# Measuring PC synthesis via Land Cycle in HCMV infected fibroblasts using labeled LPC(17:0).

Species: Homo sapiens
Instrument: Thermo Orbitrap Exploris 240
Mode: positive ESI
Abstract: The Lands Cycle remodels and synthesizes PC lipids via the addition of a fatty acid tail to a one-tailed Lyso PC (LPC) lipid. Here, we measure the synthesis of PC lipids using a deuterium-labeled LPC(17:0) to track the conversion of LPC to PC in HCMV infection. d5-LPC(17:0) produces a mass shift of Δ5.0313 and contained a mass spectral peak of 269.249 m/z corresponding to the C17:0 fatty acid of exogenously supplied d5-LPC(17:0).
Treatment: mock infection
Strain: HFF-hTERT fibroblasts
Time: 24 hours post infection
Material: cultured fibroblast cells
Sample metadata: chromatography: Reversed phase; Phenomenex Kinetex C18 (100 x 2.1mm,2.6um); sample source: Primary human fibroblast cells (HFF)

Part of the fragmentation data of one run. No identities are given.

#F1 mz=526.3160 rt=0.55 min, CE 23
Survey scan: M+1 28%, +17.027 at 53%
**+++ > 50 %** 58.0072,62.9334,72.0839,211.9499

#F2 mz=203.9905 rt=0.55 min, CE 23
**+++ > 50 %** 203.9906
**++ 15–50 %** 45.9921,88.9781
**+ ≤ 15 %** 60.9034,201.1967

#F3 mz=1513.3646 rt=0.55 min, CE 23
**+++ > 50 %** 164.5684,202.0896,244.4222,254.3776,324.7953,497.0185,1366.5536

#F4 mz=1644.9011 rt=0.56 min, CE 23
**+++ > 50 %** 228.9681
**++ 15–50 %** 167.1441,171.5953,202.0895,227.8078,228.1837,306.1992,1098.7225,1172.9458

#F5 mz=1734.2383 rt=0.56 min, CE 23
**+++ > 50 %** 189.3658,224.3737,228.9659,234.0780,243.8617,252.3696,628.6165,644.5471,780.6689,1186.2028,1272.6769,1701.4250

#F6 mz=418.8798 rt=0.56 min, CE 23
**+++ > 50 %** 52.0603,88.8628,266.0178,360.8322

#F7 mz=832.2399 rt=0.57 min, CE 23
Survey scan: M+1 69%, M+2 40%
**+++ > 50 %** 355.0698
**++ 15–50 %** 221.0847,281.0525,299.0619,415.0370,429.0891
**+ ≤ 15 %** 127.9342,161.8786,180.7949,228.9651,422.7352,458.4616,495.4530

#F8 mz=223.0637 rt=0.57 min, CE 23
**+++ > 50 %** 223.0639
**++ 15–50 %** 185.8636,207.0332

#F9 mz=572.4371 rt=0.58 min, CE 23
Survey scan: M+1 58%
**+++ > 50 %** 129.8793,133.0852,207.8352,253.9236,354.1158,416.4057,508.2016,525.4612

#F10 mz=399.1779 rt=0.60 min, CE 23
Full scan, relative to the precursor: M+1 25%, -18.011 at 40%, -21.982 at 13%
**+++ > 50 %** 399.1776
**+ ≤ 15 %** 53.0261,64.9060,128.0218,138.1607

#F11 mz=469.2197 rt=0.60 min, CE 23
**+++ > 50 %** 469.2197
**++ 15–50 %** 59.9332,78.1044

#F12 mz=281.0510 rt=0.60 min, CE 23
**+++ > 50 %** 281.0510
**++ 15–50 %** 280.9656,281.2132,281.2866

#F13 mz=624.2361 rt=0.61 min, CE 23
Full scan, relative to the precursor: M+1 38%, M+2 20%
**+++ > 50 %** 71.8759,127.9305,228.9680,345.9309,512.6648

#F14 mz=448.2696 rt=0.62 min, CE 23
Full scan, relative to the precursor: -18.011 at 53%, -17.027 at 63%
**+++ > 50 %** 228.9617,228.9756
**++ 15–50 %** 68.9782,143.8905,162.0360,162.8716,277.9855,294.0562,403.4258

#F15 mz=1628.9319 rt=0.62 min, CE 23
**+++ > 50 %** 151.0035,155.9485,197.7322,210.1633,237.4237,482.2998,539.9675,646.4308,848.2982

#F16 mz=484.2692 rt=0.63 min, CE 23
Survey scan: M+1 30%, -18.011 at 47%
**+++ > 50 %** 484.2751
**++ 15–50 %** 88.9782,114.9030,247.1997,292.9943

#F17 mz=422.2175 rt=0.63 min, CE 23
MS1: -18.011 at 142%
**+++ > 50 %** 71.9065,78.9763,118.0066,149.8248,403.3185

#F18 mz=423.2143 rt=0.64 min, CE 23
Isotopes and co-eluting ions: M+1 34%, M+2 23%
**+++ > 50 %** 423.2144
**+ ≤ 15 %** 64.9860,87.9175,91.9405,166.8393,195.0041

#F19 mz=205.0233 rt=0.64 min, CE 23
**+++ > 50 %** 205.0233
**++ 15–50 %** 88.9783

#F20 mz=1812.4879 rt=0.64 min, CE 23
**+++ > 50 %** 159.0540,289.3437,608.0364,630.9030

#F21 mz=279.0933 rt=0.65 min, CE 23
**+++ > 50 %** 279.0932
**+ ≤ 15 %** 214.9995,228.9726,237.8728,268.0801

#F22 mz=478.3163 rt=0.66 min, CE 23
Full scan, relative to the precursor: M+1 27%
**+++ > 50 %** 112.0799,141.9327,228.9700,244.7959

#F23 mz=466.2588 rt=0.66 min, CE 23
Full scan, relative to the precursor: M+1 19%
**+++ > 50 %** 103.9472,107.1145,127.8698,140.9836,172.0996

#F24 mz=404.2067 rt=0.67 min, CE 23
**+++ > 50 %** 94.9124,140.9503,151.8832,202.0895,319.2943
**++ 15–50 %** 99.0139,230.1610

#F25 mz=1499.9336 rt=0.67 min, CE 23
**+++ > 50 %** 458.2176,746.4094,1024.3994

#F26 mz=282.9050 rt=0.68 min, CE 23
**+++ > 50 %** 69.0794,78.0882,104.1197,139.8397,161.7961,182.8761,202.0161,230.0730

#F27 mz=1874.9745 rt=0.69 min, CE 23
**+++ > 50 %** 153.4960,202.0896,460.3965,550.3383,561.5326,578.6245,745.0864,1081.9052,1206.8811,1652.5261,1783.0863
**++ 15–50 %** 464.0558,498.3239

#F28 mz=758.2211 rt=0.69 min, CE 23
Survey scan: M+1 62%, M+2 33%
**+++ > 50 %** 299.0616,429.0890,503.1073
**++ 15–50 %** 221.0847,239.0948,281.0504,341.0182,355.0701,359.0284,415.0364
**+ ≤ 15 %** 149.0448,167.0551,202.0894

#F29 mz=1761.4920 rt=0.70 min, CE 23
**+++ > 50 %** 197.1692,202.0895,228.9709,386.7228,412.2932,634.4377,822.2118,946.3709,962.7826,1082.0199,1194.2959,1758.4194
**++ 15–50 %** 151.7593,378.2844

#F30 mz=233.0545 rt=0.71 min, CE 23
**+++ > 50 %** 233.0540
**++ 15–50 %** 88.9782,114.9218,195.1878
